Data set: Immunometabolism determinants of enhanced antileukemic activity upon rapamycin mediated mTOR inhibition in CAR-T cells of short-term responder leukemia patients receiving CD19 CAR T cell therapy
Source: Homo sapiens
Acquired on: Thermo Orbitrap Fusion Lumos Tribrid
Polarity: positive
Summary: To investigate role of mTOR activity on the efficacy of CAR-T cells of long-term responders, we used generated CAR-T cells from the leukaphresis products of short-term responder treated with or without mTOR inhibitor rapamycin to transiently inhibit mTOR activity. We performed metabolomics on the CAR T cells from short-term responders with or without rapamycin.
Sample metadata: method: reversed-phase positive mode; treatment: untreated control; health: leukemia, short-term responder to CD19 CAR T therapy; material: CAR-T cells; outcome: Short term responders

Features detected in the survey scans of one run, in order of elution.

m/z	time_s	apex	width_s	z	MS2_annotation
709.9351	580	3.8e7	4	1
828.0896	580	3.7e7	4	3
710.2210	580	3.0e7	4	-
709.7922	580	2.9e7	4	1
827.9226	580	2.7e7	4	3
710.3640	580	1.8e7	3	-
621.4442	580	1.3e7	4	-
621.3190	580	1.2e7	4	-
709.6492	580	1.1e7	4	1
710.5071	580	1.1e7	4	-
827.7555	580	1.0e7	4	-
993.5050	580	9.5e6	4	1
621.1938	580	9.5e6	4	2
621.5694	580	9.2e6	3	-
993.7055	580	8.6e6	4	1
993.9059	580	7.5e6	4	1
993.3045	580	7.4e6	4	1
733.0852	580	6.9e6	4	-
1241.6286	580	4.5e6	4	1
733.3714	580	4.4e6	4	-
994.1065	580	4.0e6	4	-
993.1039	580	3.1e6	4	-
621.8201	580	2.9e6	4	-
621.0683	580	2.9e6	4	1
1241.3780	580	2.8e6	4	2
1242.1297	580	2.7e6	4	-
114.0913	580	3.3e6	5	1
823.5957	584	1.2e7	4	1
706.3696	584	1.2e7	4	-
705.9403	584	1.2e7	4	1
823.4287	584	8.8e6	4	3
617.9486	584	5.7e6	4	-
617.8234	584	4.4e6	5	2
823.2613	584	3.6e6	3	-
824.2639	584	3.5e6	3	-
706.0834	584	1.6e7	3	-
706.2265	584	1.5e7	4	-
823.9298	584	9.1e6	4	-
706.5128	584	6.5e6	4	-
618.0739	584	5.4e6	4	-
705.7971	584	4.4e6	3	1
618.1992	584	4.4e6	3	-
706.6558	584	3.4e6	4	-
988.1122	584	3.2e6	4	1
988.3129	584	3.0e6	4	1
987.9116	584	2.5e6	4	1
988.5134	584	2.3e6	4	-
139.9822	589	2.3e6	13	-
158.9613	593	4.9e6	19	-
158.9613	599	4.7e6	6	-
344.2278	599	2.5e6	5	1	C14H30O8 [M+NH4]+
180.0656	602	2.7e6	4	1	C9H10NO3+
158.9613	606	4.7e6	7	-
388.2540	608	2.7e6	4	1	C16H34O9 [M+NH4]+
138.0913	613	3.0e6	4	-	C8H12NO+
432.2802	616	2.5e6	4	1
158.9613	623	4.7e6	29	-
113.9637	627	3.0e6	14	-
113.9637	642	5.6e6	3	-
154.9902	642	3.0e6	3	-
158.9613	646	4.4e6	8	-
113.9637	652	6.8e6	4	-
154.9903	652	3.8e6	4	-
182.9852	652	2.4e6	4	-
141.9586	652	2.3e6	3	-
200.1434	653	7.0e6	4	1
158.9613	653	4.4e6	24	-
144.9822	666	4.3e6	84	-
122.0964	670	5.9e6	75	-	C8H12N+
202.2165	673	4.0e6	5	1
158.9613	677	4.0e6	76	-
355.0633	689	2.4e6	5	1
122.0964	704	7.8e6	36	-	C8H12N+
246.2428	705	2.8e6	4	1	C14H32NO2+
269.1568	706	2.3e6	57	-	C15H25O2S+
212.1645	709	4.7e6	4	1
230.1752	709	2.8e6	4	1	C12H24NO3+
200.1645	713	2.4e6	6	1
122.0964	720	9.4e6	15	-	C8H12N+
122.0964	724	9.0e6	3	-	C8H12N+
123.0804	727	3.5e6	46	-	C8H11O+
311.2695	729	2.4e6	4	1
195.1380	731	2.7e6	9	1	C12H19O2+
226.1803	733	1.4e7	4	1
244.1908	733	8.9e6	4	1	C13H26NO3+
266.1727	733	4.4e6	4	1	C13H25NNaO3+
274.2741	740	1.2e7	4	1	C16H36NO2+
214.1801	741	6.6e6	6	1
290.2692	744	2.5e6	4	1	C16H36NO3+
257.1931	755	4.1e6	54	1
228.1960	766	1.6e7	6	1	C13H26NO2+
250.1778	766	3.9e6	6	1
279.0933	767	4.4e7	4	1
122.0964	768	1.4e7	50	-	C8H12N+
269.2112	768	5.0e6	8	1
309.2048	769	2.6e6	10	1
255.1775	771	8.7e6	65	-	C15H27OS+
158.1539	772	6.0e6	2	-	C9H20NO+
240.1960	772	4.5e6	4	-	C14H26NO2+
255.1591	773	2.5e6	5	1
158.1540	774	1.8e7	4	1	C9H20NO+
223.0639	774	5.3e6	5	-
172.1696	782	5.7e6	4	1
404.2068	782	3.0e6	4	1	C22H30NO6+
304.3001	782	2.9e6	4	1	C21H38N [M]+
387.1801	782	7.9e6	4	1
122.0964	784	1.5e7	11	-	C8H12N+
267.1955	784	4.6e6	12	1	C16H27O3+
122.0964	788	1.5e7	4	-	C8H12N+
209.1536	791	3.6e6	7	1	C13H21O2+
421.3174	793	6.5e6	5	1
398.2411	793	5.7e6	4	1
376.2593	794	9.9e7	4	1
393.2860	794	3.3e7	5	1
415.2115	794	3.3e6	4	1
311.1854	795	5.2e6	4	1	C17H27O5+
237.1851	795	2.5e6	6	1
255.1955	795	2.2e6	5	1
254.2115	795	2.8e6	4	1	C15H28NO2+
327.0082	796	2.4e6	5	1
122.0964	803	1.7e7	12	-	C8H12N+
332.3312	806	2.9e6	4	1	C23H42N+
297.2427	807	2.5e6	6	1
415.2115	808	3.5e7	4	1
387.1930	808	3.1e7	4	1
432.2379	808	1.1e7	4	1
437.1933	808	6.5e6	5	1
409.1751	808	4.3e6	4	1
460.2692	808	3.6e6	4	1	C26H38NO6+
119.0855	808	2.8e6	5	-
331.1306	808	2.3e6	4	1
122.0964	811	1.9e7	6	-	C8H12N+
122.0964	815	1.9e7	4	-	C8H12N+
227.2007	818	2.7e6	5	1	C14H27O2+
415.2116	821	1.3e7	7	1
437.1934	821	4.0e6	6	1
295.2270	822	3.2e6	8	1	C18H31O3+
354.2851	829	7.7e7	4	1	C17H40NO6+
359.2404	829	3.4e6	4	-
139.9879	832	2.8e6	61	-
241.1984	832	6.7e6	61	-
200.2009	833	1.8e7	4	1	C12H26NO+
223.0639	833	2.6e6	5	-
310.2591	833	3.3e6	4	1	C15H36NO5+
477.1801	834	4.5e6	4	1
219.1956	836	6.7e6	4	1
139.9879	836	2.8e6	8	-
526.2927	841	5.2e6	5	1	C27H45NO7P+
123.0997	844	2.5e6	48	-
502.2930	845	1.1e7	5	1
139.9879	845	3.5e6	9	-
297.2427	847	4.2e6	5	1	C18H33O3+
528.3084	852	4.7e6	4	1	C27H47NO7P+
235.1695	853	3.4e6	5	1
124.0869	862	5.9e6	2	-
122.0965	866	3.6e7	3	-	C8H12N+
368.4250	866	2.5e6	4	1
399.2508	867	1.1e7	4	1	C18H40O7P+
269.2477	871	3.9e6	6	1
372.3473	872	2.3e6	4	1	C22H46NO3+
122.0964	874	4.6e7	13	-	C8H12N+
139.9879	874	4.3e6	26	-
701.5594	877	2.6e6	87	-	SM 34:2;O2, C39H77N2O6P [M+H]+
786.6005	878	8.1e6	98	1	PC 36:2, C44H84NO8P [M+H]+
530.3243	878	3.9e6	4	1	LPE 22:4, C27H48NO7P [M+H]+
826.5956	878	2.5e6	62	-	C46H85NO9P+
139.9878	882	4.4e6	2	-
268.0825	883	1.6e7	4	1
139.9878	884	4.3e6	8	-
339.2894	891	5.5e6	6	1	C21H39O3+
321.2790	891	2.3e6	5	1
338.3419	893	3.3e6	9	1	C22H44NO+
228.2324	895	8.4e6	5	1	C14H30NO+
802.5956	898	2.8e6	73	-
812.6157	898	2.3e6	79	1	C46H87NO8P+
644.4946	898	2.8e6	5	1
600.4685	899	3.8e6	6	1
556.4420	900	4.6e6	6	1
512.4157	901	5.1e6	6	1	C26H58NO8+
468.3895	902	6.4e6	6	1	C24H54NO7+
424.3636	903	4.5e6	6	1
380.3371	903	2.4e6	5	1
502.3165	904	2.2e6	3	1
485.2899	905	2.5e6	4	1	C29H41O6+
268.2456	905	4.9e6	44	-
138.0913	906	1.5e7	43	-	C8H12NO+
122.0964	907	8.0e7	30	-	C8H12N+
123.0804	907	1.1e7	108	-	C8H11O+
124.0869	909	1.6e7	2	-
322.0779	911	2.4e6	4	-
463.1308	912	1.4e7	4	1
371.1012	912	1.4e7	4	1
223.0639	912	1.1e7	4	-
297.0828	912	1.0e7	4	1
480.1573	912	8.3e6	4	1
445.1202	912	6.9e6	5	1
299.0621	912	6.5e6	4	1
355.0699	912	5.7e6	6	1
248.0590	912	4.1e6	4	-
281.0511	912	3.1e6	4	-
149.0449	912	2.3e6	4	-
429.0888	912	2.4e6	9	1
702.2134	915	3.0e7	8	1
311.2947	915	3.2e6	9	1
730.2447	915	2.6e6	7	1
702.5359	918	3.0e6	7	1
658.5104	918	4.6e6	6	1
614.4839	919	6.5e6	6	1
637.3054	920	3.9e7	4	1
654.3321	920	1.6e7	4	1
682.3630	920	4.0e6	4	1
570.4575	920	9.8e6	6	1	C29H64NO9+
526.4314	921	1.4e7	6	1	C27H60NO8+
663.4538	922	5.3e7	22	1
708.5113	922	1.4e7	19	1
482.4050	922	1.4e7	6	1	C25H56NO7+
680.4802	922	9.1e6	21	1
438.3790	923	1.1e7	6	1	C23H52NO6+
607.3912	923	3.0e6	22	1
139.9879	923	5.8e6	34	-
394.3527	923	5.6e6	7	1	C21H48NO5+
139.9878	926	5.7e6	10	-
522.5972	926	2.2e6	4	1
182.9852	928	2.6e6	94	-
139.0753	928	2.9e6	166	-	C8H11O2+
124.0868	929	2.0e7	5	-
123.0803	929	1.5e7	24	-	C8H11O+
184.9856	929	4.8e6	77	-
381.3364	930	6.1e6	7	1	C24H45O3+
426.3945	930	2.5e6	7	1
683.3474	931	4.2e6	4	1
700.3740	931	2.4e6	4	1
138.0913	933	2.4e7	35	-	C8H12NO+
111.0202	933	1.3e7	84	-
112.0179	933	5.0e6	91	-
850.2508	934	1.3e7	13	-
851.2516	934	1.2e7	12	1
270.2792	936	7.9e6	4	1	C17H36NO+
100.5099	936	3.2e6	87	-
256.2635	937	8.6e6	5	1	C16H34NO+
139.9879	937	5.8e6	22	-
318.1913	938	4.9e6	97	-	C15H28NO6+
137.0961	938	4.8e6	148	-	C9H13O+
336.2018	938	3.8e6	120	-	C15H30NO7+
362.2174	938	3.6e6	88	1	C17H32NO7+
376.2329	938	3.2e6	86	-	C18H34NO7+
179.1067	938	3.0e6	146	-	C11H15O2+
392.2280	938	2.9e6	107	-
121.1012	938	2.7e6	160	-	C9H13+
111.0804	938	2.5e6	170	-
306.1914	938	2.5e6	80	-
438.2699	938	2.3e6	53	-
628.4999	939	2.4e6	7	1
584.4733	939	4.3e6	6	1
235.1326	940	2.6e6	5	-
123.0803	940	1.3e7	66	-	C8H11O+
540.4471	941	5.7e6	6	1
998.2878	941	3.8e6	27	1
169.0859	941	3.5e6	169	-	C9H13O3+
380.2279	941	2.9e6	73	1	C17H34NO8+
290.1601	941	2.4e6	126	-
408.2594	941	2.4e6	59	-
496.4208	942	8.0e6	6	1
320.2069	942	2.6e6	88	-
452.3946	942	7.7e6	6	1
144.9821	943	6.0e7	32	1
121.9662	943	3.0e6	32	-
124.0868	944	2.2e7	2	-
408.3685	944	4.7e6	6	1
1000.2869	944	3.4e6	27	1
118.0651	945	2.3e6	172	-
554.1757	945	6.8e7	4	1
371.1011	945	5.4e7	4	1
138.0913	945	2.9e7	5	-	C8H12NO+
355.0699	945	2.1e7	4	1
223.0638	945	9.3e6	4	-
111.0202	945	8.3e6	8	-
582.2072	945	6.6e6	4	1
248.0589	945	5.8e6	4	-
537.1493	945	5.3e6	3	1
519.1388	945	3.9e6	4	-
445.1200	945	3.1e6	4	1
130.1590	945	2.6e6	92	-
297.0826	945	2.3e6	5	-
202.2165	946	4.1e6	104	-	C12H28NO+
550.6285	947	1.1e7	5	1
324.2018	948	2.3e6	103	-
332.2069	951	2.7e6	71	-
647.4224	952	3.1e6	9	1
124.0868	952	3.1e7	2	1
274.1650	952	2.3e6	113	-
118.1226	953	2.5e6	93	-	C6H16NO+
111.0202	954	6.6e6	14	-
683.3473	955	2.4e6	4	1
123.0997	955	1.2e7	54	1
353.3415	957	2.9e6	8	-
459.2659	957	2.6e6	4	-
704.1928	958	2.7e6	5	-
124.0868	959	3.6e7	2	-
123.1000	959	1.1e7	4	-
924.2696	959	8.9e6	13	-
925.2703	960	8.5e6	13	1
364.2331	960	4.6e6	61	1	C17H34NO7+
352.2330	960	4.5e6	50	-	C16H34NO7+
346.2224	960	3.1e6	72	-	C17H32NO6+
420.2594	960	2.8e6	98	-
404.2644	960	2.7e6	56	-
390.2488	962	2.3e6	68	-
183.1017	962	2.3e6	149	-
122.0964	962	1.4e8	80	-	C8H12N+
138.0913	962	2.7e7	51	-	C8H12NO+
302.1965	964	2.4e6	74	-
455.3346	964	2.3e6	5	1
124.0868	967	4.0e7	2	-
426.3947	969	2.3e6	6	1
468.4412	969	2.4e6	5	1
423.3836	970	4.8e6	6	1	C27H51O3+
440.4100	970	2.3e6	5	1
645.4664	974	3.0e6	5	2
623.4529	975	3.7e6	5	2
601.4401	976	4.7e6	5	2
579.4266	977	3.9e6	5	2
557.4135	977	3.8e6	5	2
535.4001	979	3.4e6	4	2
284.2949	981	2.4e6	5	-
371.1011	982	1.5e7	5	1
628.1946	982	6.8e7	5	1
355.0699	982	1.0e7	5	1
445.1200	982	5.2e6	5	1
223.0638	982	4.2e6	5	-
656.2259	982	3.7e6	5	1
248.0590	983	2.7e6	5	-
429.0886	983	2.5e6	5	1
633.1499	983	2.4e6	5	1
124.0869	987	2.2e7	2	-
537.5353	988	3.6e6	11	-
122.0964	991	1.2e8	22	-	C8H12N+
247.1667	991	4.2e6	93	-
1147.3240	991	2.6e6	25	1
665.4324	994	4.2e6	7	1
1146.3232	996	2.4e6	26	-
311.1468	998	5.6e6	38	-
351.1779	998	2.6e6	41	-
399.1991	1001	3.3e6	38	-
1072.3052	1001	2.8e6	22	-
1074.3036	1001	3.0e6	22	1
367.1727	1002	3.0e6	41	-
427.2304	1002	2.8e6	39	-
329.1572	1002	1.0e7	38	-
313.1626	1002	5.7e6	34	-
443.2252	1002	3.8e6	40	-
387.1990	1002	3.5e6	38	1
403.1939	1002	3.3e6	38	-
323.1467	1002	3.0e6	38	-
425.2148	1002	3.0e6	41	1
455.2252	1002	2.6e6	38	-
483.2565	1002	2.4e6	40	-
441.2095	1002	2.4e6	38	-
393.2978	1003	4.3e6	6	1
381.1884	1003	3.4e6	38	-
383.2043	1003	2.7e6	31	-
1073.3059	1003	2.6e6	26	-
325.1625	1003	3.1e6	41	-
397.1833	1003	2.8e6	38	-
459.2200	1003	2.8e6	27	-
385.1833	1004	4.8e6	36	1
341.1571	1005	4.7e6	37	-
415.1940	1005	2.4e6	37	-
355.1729	1005	2.4e6	36	-
123.0804	1006	1.1e7	9	-	C8H11O+
226.9517	1006	2.3e6	15	-
269.1368	1007	2.4e6	35	-
369.1884	1008	4.9e6	38	-
121.9662	1008	3.0e6	11	-
343.1729	1008	2.9e6	37	-
111.0202	1009	3.8e6	5	-
776.2320	1010	2.7e7	11	1
786.5998	1010	4.0e6	33	1	C44H85NO8P+
724.5273	1010	2.7e6	24	-
138.0913	1010	3.3e7	21	1	C8H12NO+
295.1520	1010	3.7e6	34	-
345.1309	1010	2.4e6	18	-
152.0706	1012	1.2e7	14	1
112.0179	1012	5.7e6	3	-
806.5687	1012	3.5e6	30	-	PC 38:6, C46H80NO8P [M+H]+
118.0862	1013	4.0e6	10	-
143.9589	1015	2.2e6	9	-
139.9879	1016	2.5e7	6	-
184.9856	1016	1.8e7	9	1
112.0179	1016	1.7e7	10	-
141.9833	1016	9.1e6	10	-
140.9957	1016	3.5e6	9	-
151.0352	1016	3.0e6	7	-
291.8900	1016	2.4e6	8	-
111.0202	1016	4.0e7	10	-
100.5099	1016	1.1e7	10	-
102.0338	1017	5.0e6	2	-
123.0804	1017	5.2e6	11	-
111.5218	1017	3.5e6	12	-
273.9169	1019	2.3e6	8	-
